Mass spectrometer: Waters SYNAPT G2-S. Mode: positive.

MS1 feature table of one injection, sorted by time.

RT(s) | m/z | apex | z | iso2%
27 | 744.235 | 8.8e2 | - | -
27 | 826.258 | 6.8e2 | - | -
27 | 791.194 | 6.4e2 | - | -
27 | 748.168 | 5.5e2 | - | -
32 | 784.143 | 1.2e3 | - | -
32 | 615.218 | 7.3e2 | - | -
32 | 320.716 | 6.5e2 | - | -
36 | 835.191 | 1.1e3 | - | -
36 | 631.226 | 9.3e2 | - | -
36 | 692.141 | 7.6e2 | - | -
36 | 348.155 | 6.4e2 | - | -
36 | 766.169 | 5.1e2 | - | -
40 | 755.115 | 1.3e3 | - | -
40 | 731.179 | 8.6e2 | - | -
40 | 745.222 | 7.4e2 | - | -
40 | 322.130 | 7.1e2 | - | -
40 | 282.050 | 6.9e2 | - | -
44 | 513.201 | 9.7e2 | - | -
44 | 757.239 | 4.9e2 | - | -
44 | 600.158 | 4.3e2 | - | -
48 | 823.179 | 9.7e2 | - | -
48 | 840.394 | 9.4e2 | - | -
48 | 787.322 | 6.8e2 | - | -
53 | 347.181 | 6.6e2 | - | -
53 | 769.284 | 5.8e2 | - | -
53 | 805.232 | 5.1e2 | - | -
57 | 682.188 | 2.0e3 | - | -
57 | 842.275 | 1.9e3 | - | -
57 | 469.078 | 1.1e3 | - | -
57 | 430.086 | 6.9e2 | - | -
57 | 658.075 | 6.5e2 | - | -
57 | 752.229 | 6.5e2 | - | -
57 | 716.177 | 5.8e2 | - | -
57 | 297.297 | 4.8e2 | - | -
62 | 685.216 | 4.6e3 | - | -
62 | 835.180 | 1.5e3 | - | -
62 | 815.200 | 7.6e2 | - | -
62 | 702.067 | 7.6e2 | - | -
62 | 691.239 | 6.0e2 | - | -
62 | 214.252 | 5.2e2 | - | -
65 | 830.237 | 1.6e3 | - | -
65 | 609.158 | 7.6e2 | - | -
69 | 761.198 | 2.2e3 | 1 | -
77 | 109.101 | 3.3e3 | - | -
83 | 693.454 | 3.8e3 | - | -
83 | 267.210 | 3.7e3 | - | -
86 | 345.203 | 3.3e3 | - | -
86 | 792.168 | 2.1e3 | - | -
91 | 814.202 | 2.3e3 | - | -
121 | 305.156 | 4.1e3 | - | -
121 | 367.155 | 2.8e3 | - | -
121 | 594.280 | 2.0e3 | - | -
128 | 721.502 | 6.1e3 | - | -
128 | 389.171 | 3.5e3 | - | -
128 | 547.184 | 2.7e3 | - | -
128 | 637.253 | 1.6e3 | - | -
133 | 366.159 | 4.3e3 | - | -
133 | 373.233 | 2.4e3 | - | -
133 | 781.259 | 1.9e3 | - | -
133 | 663.449 | 1.6e3 | - | -
133 | 769.484 | 1.3e3 | - | -
137 | 549.336 | 5.7e3 | 1 | -
137 | 136.039 | 4.7e3 | - | -
137 | 417.258 | 3.2e3 | - | -
137 | 595.208 | 2.1e3 | - | -
137 | 725.444 | 1.8e3 | - | -
137 | 652.164 | 1.5e3 | - | -
137 | 485.356 | 1.5e3 | - | -
137 | 540.282 | 1.5e3 | - | -
137 | 316.211 | 1.3e3 | - | -
137 | 786.316 | 1.3e3 | - | -
137 | 787.455 | 1.3e3 | - | -
137 | 550.153 | 9.9e2 | - | -
142 | 298.096 | 6.1e3 | - | -
142 | 590.192 | 4.9e3 | 1 | -
142 | 631.314 | 4.8e3 | - | -
142 | 608.381 | 4.7e3 | - | -
142 | 574.217 | 4.1e3 | - | -
142 | 696.435 | 4.1e3 | - | -
142 | 657.362 | 3.7e3 | - | -
142 | 536.261 | 3.6e3 | - | -
142 | 681.415 | 3.0e3 | - | -
142 | 643.137 | 3.0e3 | - | -
142 | 553.310 | 2.1e3 | - | -
142 | 503.304 | 1.6e3 | - | -
142 | 725.437 | 1.6e3 | - | -
142 | 114.893 | 1.6e3 | - | -
142 | 167.118 | 1.6e3 | - | -
142 | 288.289 | 1.2e3 | - | -
142 | 163.039 | 1.2e3 | - | -
142 | 831.495 | 1.2e3 | - | -
146 | 133.076 | 2.0e3 | - | -
146 | 784.481 | 2.0e3 | - | -
146 | 118.086 | 1.4e3 | - | -
146 | 768.556 | 1.2e3 | - | -
146 | 284.113 | 1.1e3 | - | -
146 | 593.271 | 1.1e3 | - | -
146 | 831.227 | 1.0e3 | - | -
146 | 310.200 | 9.1e2 | - | -
151 | 139.098 | 5.6e3 | - | -
